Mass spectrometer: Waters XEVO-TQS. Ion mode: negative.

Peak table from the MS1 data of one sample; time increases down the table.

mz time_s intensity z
435.077 408 4.2e6 -
136.243 408 4.1e6 -
158.656 408 4.0e6 -
158.977 408 3.9e6 -
424.513 408 3.8e6 -
135.667 408 3.5e6 -
175.882 408 3.3e6 -
435.141 408 2.6e6 -
434.693 410 5.1e6 -
434.821 410 4.5e6 -
434.501 410 4.4e6 -
176.010 410 4.2e6 -
434.949 410 4.2e6 -
176.715 410 3.5e6 -
176.138 410 3.5e6 -
176.074 410 3.4e6 -
158.720 410 3.4e6 -
176.459 410 3.2e6 -
176.267 410 2.6e6 -
304.397 412 7.8e6 -
176.523 412 4.0e6 -
175.498 412 3.8e6 -
176.843 412 3.4e6 -
245.872 412 3.0e6 -
305.422 412 2.8e6 -
174.345 414 1.0e7 -
175.434 414 9.0e6 -
176.907 414 4.4e6 -
227.175 414 4.4e6 -
434.565 414 4.3e6 -
175.690 414 3.6e6 -
175.818 414 3.5e6 -
226.278 414 3.4e6 -
245.808 414 2.5e6 -
146.489 416 9.9e6 -
434.885 416 3.7e6 -
175.754 416 3.3e6 -
176.395 416 2.8e6 -
177.099 416 2.7e6 -
177.035 416 2.7e6 -
245.744 416 2.4e6 -
177.163 416 2.3e6 -
352.931 418 9.1e6 -
353.059 418 8.0e6 -
353.251 418 7.4e6 -
352.995 418 7.2e6 -
353.187 418 6.7e6 -
353.443 418 5.5e6 -
353.123 418 5.3e6 -
352.803 418 3.6e6 -
176.651 418 3.5e6 -
176.331 418 3.0e6 -
230.568 420 9.5e6 -
232.233 420 8.1e6 -
236.587 420 6.0e6 -
161.922 420 2.5e6 -
161.986 420 2.4e6 -
231.081 422 6.8e6 -
137.204 422 5.1e6 -
248.241 422 3.3e6 -
137.268 422 3.1e6 -
122.090 422 2.9e6 -
245.936 422 2.5e6 -
138.869 422 2.4e6 -
233.194 424 5.0e6 -
161.602 426 2.2e6 -
236.844 428 5.9e6 -
161.794 428 2.8e6 -
230.953 430 9.5e6 -
132.273 430 5.7e6 -
135.282 430 5.3e6 -
133.297 430 4.5e6 -
161.730 430 2.8e6 -
278.401 430 2.8e6 -
276.928 432 4.2e6 -
276.992 432 3.7e6 -
278.465 432 3.7e6 -
324.438 432 2.9e6 -
161.474 432 2.8e6 -
160.257 432 2.7e6 -
231.209 432 2.5e6 -
176.587 440 3.6e6 -
226.278 440 3.2e6 -
276.352 445 2.5e6 -
190.867 445 2.3e6 -
230.824 447 9.8e6 -
236.395 447 4.5e6 -
276.800 447 3.3e6 -
276.416 447 3.2e6 -
236.267 447 3.2e6 -
176.971 447 3.1e6 -
279.169 447 3.0e6 -
283.075 447 2.2e6 -
283.331 447 2.1e6 -
158.336 447 2.0e6 -
347.873 449 2.6e6 -
230.888 451 9.7e6 -
234.282 451 8.4e6 -
234.218 451 5.7e6 -
233.258 451 3.4e6 -
310.544 451 3.0e6 -
313.233 451 2.6e6 -
278.977 453 4.4e6 -
377.454 453 3.5e6 -
177.035 453 2.0e6 -
276.480 457 4.3e6 -
179.853 457 2.1e6 -
312.593 459 3.1e6 -
183.246 459 3.1e6 -
281.026 459 2.1e6 -
276.544 461 4.7e6 -
231.145 463 4.1e6 -
347.809 463 3.0e6 -
233.130 465 9.8e6 -
231.017 467 8.9e6 -
324.438 467 4.3e6 -
322.582 467 3.0e6 -
347.745 467 2.7e6 -
323.030 469 1.0e7 -
322.838 469 9.6e6 -
323.094 469 8.6e6 -
322.966 469 8.5e6 -
322.774 469 8.4e6 -
322.902 469 7.2e6 -
322.710 469 7.1e6 -
230.376 469 6.6e6 -
376.877 469 6.5e6 -
236.972 469 5.9e6 -
236.651 469 5.6e6 -
230.248 469 5.6e6 -
236.908 469 5.6e6 -
236.780 469 5.3e6 -
313.041 469 5.3e6 -
377.006 469 5.1e6 -
254.132 469 4.8e6 -
236.459 469 4.7e6 -
237.036 469 4.6e6 -
134.258 469 4.5e6 -
237.100 469 4.3e6 -
327.192 469 4.2e6 -
324.182 469 4.2e6 -
279.105 469 4.1e6 -
312.977 469 4.0e6 -
327.320 469 3.7e6 -
230.312 471 7.8e6 -
236.716 471 7.7e6 -
377.070 471 5.8e6 -
324.374 471 4.3e6 -
327.256 471 3.6e6 -
235.179 473 6.1e6 -
258.102 475 4.8e6 -
324.310 475 2.7e6 -
377.390 477 8.2e6 -
278.465 477 4.7e6 -
279.041 477 4.0e6 -
276.992 477 3.6e6 -
178.252 477 3.3e6 -
312.913 477 3.1e6 -
377.518 479 6.4e6 -
377.326 479 5.0e6 -
155.262 481 5.8e6 -
347.553 481 4.6e6 -
377.262 483 6.5e6 -
377.134 483 5.6e6 -
376.942 483 5.6e6 -
377.198 483 5.5e6 -
376.813 483 4.8e6 -
276.352 483 4.3e6 -
347.617 483 4.2e6 -
403.705 485 9.1e6 -
213.279 485 3.5e6 -
345.696 485 3.2e6 -
212.831 487 4.9e6 -
278.849 489 6.1e6 -
276.672 489 4.8e6 -
213.023 489 4.7e6 -
276.416 489 4.2e6 -
183.054 491 6.0e6 -
182.478 491 5.8e6 -
212.767 491 5.4e6 -
276.544 491 4.7e6 -
160.193 491 4.4e6 -
276.928 491 4.2e6 -
179.725 491 3.8e6 -
179.853 491 3.3e6 -
248.241 493 4.0e6 -
278.273 493 3.4e6 -
179.340 496 8.8e6 -
182.862 496 7.2e6 -
249.330 496 6.5e6 -
212.639 496 5.5e6 -
187.921 496 5.0e6 -
250.162 496 4.9e6 -
181.261 498 1.0e7 -
182.670 498 5.7e6 -
212.703 498 4.7e6 -
188.049 498 4.3e6 -
181.325 500 7.1e6 -
164.996 500 6.2e6 -
187.985 500 6.0e6 -
146.425 502 7.4e6 -
393.140 504 6.9e6 -
227.110 506 1.0e7 -
278.657 506 9.9e6 -
278.401 506 9.8e6 -
278.593 506 9.8e6 -
226.406 506 9.8e6 -
226.342 506 9.5e6 -
249.586 506 9.4e6 -
276.800 506 9.1e6 -
226.470 506 9.0e6 -
347.681 506 8.9e6 -
341.470 506 8.9e6 -
347.489 506 8.6e6 -
224.293 506 8.4e6 -
278.913 506 8.4e6 -
224.357 506 8.1e6 -
253.300 506 8.1e6 -
249.458 506 8.0e6 -
276.608 506 8.0e6 -
159.361 506 7.8e6 -
159.617 508 9.7e6 -
461.584 508 9.6e6 -
257.974 508 9.3e6 -
182.542 508 6.6e6 -
156.287 510 9.5e6 -
159.425 510 9.3e6 -
249.522 510 8.1e6 -
424.257 510 7.2e6 -
392.884 510 6.1e6 -
165.060 510 6.0e6 -
212.959 510 5.9e6 -
227.046 512 9.0e6 -
164.804 512 7.1e6 -
410.491 514 8.9e6 -
409.659 514 8.6e6 -
136.307 514 6.1e6 -
393.268 514 5.9e6 -
159.937 516 9.8e6 -
393.076 516 8.1e6 -
264.762 516 6.5e6 -
392.820 516 6.3e6 -
164.740 516 5.8e6 -
147.258 518 7.7e6 -
424.449 518 6.1e6 -
159.745 520 1.0e7 -
164.996 520 8.6e6 -
182.990 520 8.2e6 -
119.977 520 6.7e6 -
182.606 520 6.4e6 -
393.012 520 6.1e6 -
182.798 522 7.0e6 -
423.809 522 7.0e6 -
424.193 524 8.1e6 -
424.385 524 7.8e6 -
183.182 524 6.8e6 -
164.676 524 6.7e6 -
424.129 526 8.6e6 -
340.702 526 8.4e6 -
182.734 526 6.9e6 -
249.842 528 9.6e6 -
160.001 528 9.1e6 -
313.489 528 9.0e6 -
126.573 528 8.5e6 -
212.959 528 7.1e6 -
393.204 528 6.6e6 -
164.612 528 6.4e6 -
119.785 528 6.3e6 -
160.129 530 9.2e6 -
340.766 530 8.7e6 -
396.470 530 8.3e6 -
183.054 530 7.7e6 -
182.862 530 7.5e6 -
313.553 530 6.5e6 -
396.534 530 6.2e6 -
225.125 532 9.2e6 -
248.177 532 8.7e6 -
424.065 532 7.6e6 -
182.670 532 7.6e6 -
323.094 532 5.6e6 -
341.278 534 9.1e6 -
250.034 534 8.7e6 -
119.721 534 6.7e6 -
323.030 534 6.4e6 -
298.506 534 5.6e6 -
382.192 534 5.4e6 -
395.701 536 1.0e7 -
298.314 536 9.5e6 -
120.041 536 9.2e6 -
249.394 536 7.3e6 -
395.637 536 7.0e6 -
397.046 536 5.7e6 -
135.859 538 9.7e6 -
168.390 538 9.6e6 -
135.923 538 9.4e6 -
135.731 538 9.0e6 -
136.051 538 8.3e6 -
423.937 538 7.6e6 -
136.243 538 7.2e6 -
183.118 538 7.1e6 -
182.542 538 6.9e6 -
323.222 538 4.9e6 -
126.765 540 9.8e6 -
126.829 540 9.6e6 -
340.830 540 9.3e6 -
249.778 540 9.3e6 -
423.873 540 9.2e6 -
120.105 540 8.2e6 -
410.555 540 7.3e6 -
135.603 540 7.0e6 -
126.445 540 5.9e6 -
313.425 542 9.9e6 -
127.085 542 9.9e6 -
135.667 542 9.4e6 -
700.576 542 9.3e6 -
298.378 542 8.9e6 -
126.957 542 8.8e6 -
250.098 542 8.8e6 -
62.339 542 8.6e6 -
126.637 542 8.4e6 -
249.970 542 8.4e6 -
136.115 542 8.3e6 -
158.272 542 8.1e6 -
298.442 542 7.7e6 -
126.509 542 7.2e6 -
136.179 542 6.8e6 -
159.361 542 6.4e6 -
126.701 544 9.8e6 -
135.987 544 9.8e6 -
247.281 544 8.9e6 -
135.795 544 8.7e6 -
127.149 544 8.4e6 -
182.926 544 8.3e6 -
119.849 544 7.3e6 -
393.140 544 4.9e6 -
699.999 547 9.9e6 -
700.319 547 9.7e6 -
699.871 547 9.5e6 -
700.640 547 9.0e6 -
700.063 547 8.6e6 -
699.807 547 8.3e6 -
699.935 547 7.9e6 -
698.911 547 7.7e6 -
805.566 547 7.0e6 -
119.913 547 6.7e6 -
700.255 549 9.4e6 -
805.630 549 7.1e6 -
805.502 549 6.5e6 -
805.374 551 8.3e6 -
256.117 553 7.5e6 -
187.921 555 8.7e6 -
221.732 555 7.6e6 -
187.985 555 7.5e6 -
221.604 555 6.6e6 -
221.668 555 6.1e6 -
221.924 555 6.0e6 -
257.270 557 5.1e6 -
226.342 557 4.5e6 -
254.004 559 1.0e7 -
234.218 559 9.3e6 -
237.036 559 9.1e6 -
136.435 559 8.7e6 -
136.371 559 8.4e6 -
278.657 559 7.8e6 -
258.102 559 7.2e6 -
276.800 559 6.7e6 -
254.132 559 6.4e6 -
137.204 559 6.0e6 -
278.593 559 5.9e6 -
253.236 559 5.5e6 -
278.721 559 5.4e6 -
132.273 559 5.2e6 -
278.849 559 5.1e6 -
279.041 559 4.9e6 -
135.282 559 4.8e6 -
278.785 559 4.5e6 -
278.913 559 4.4e6 -
276.672 559 4.2e6 -
278.465 559 4.1e6 -
278.529 559 3.9e6 -
257.206 559 3.8e6 -
276.544 559 3.6e6 -
147.258 561 9.5e6 -
146.489 561 9.3e6 -
233.194 561 8.8e6 -
236.331 561 8.4e6 -
146.425 561 7.9e6 -
175.434 561 6.9e6 -
259.639 561 5.1e6 -
136.307 561 4.9e6 -
98.844 561 4.1e6 -
233.258 561 3.9e6 -
242.991 561 3.5e6 -
99.164 561 3.1e6 -
242.927 561 2.9e6 -
99.100 561 2.8e6 -
326.743 561 2.6e6 -
190.995 563 8.9e6 -
190.675 563 8.4e6 -
190.867 563 8.4e6 -
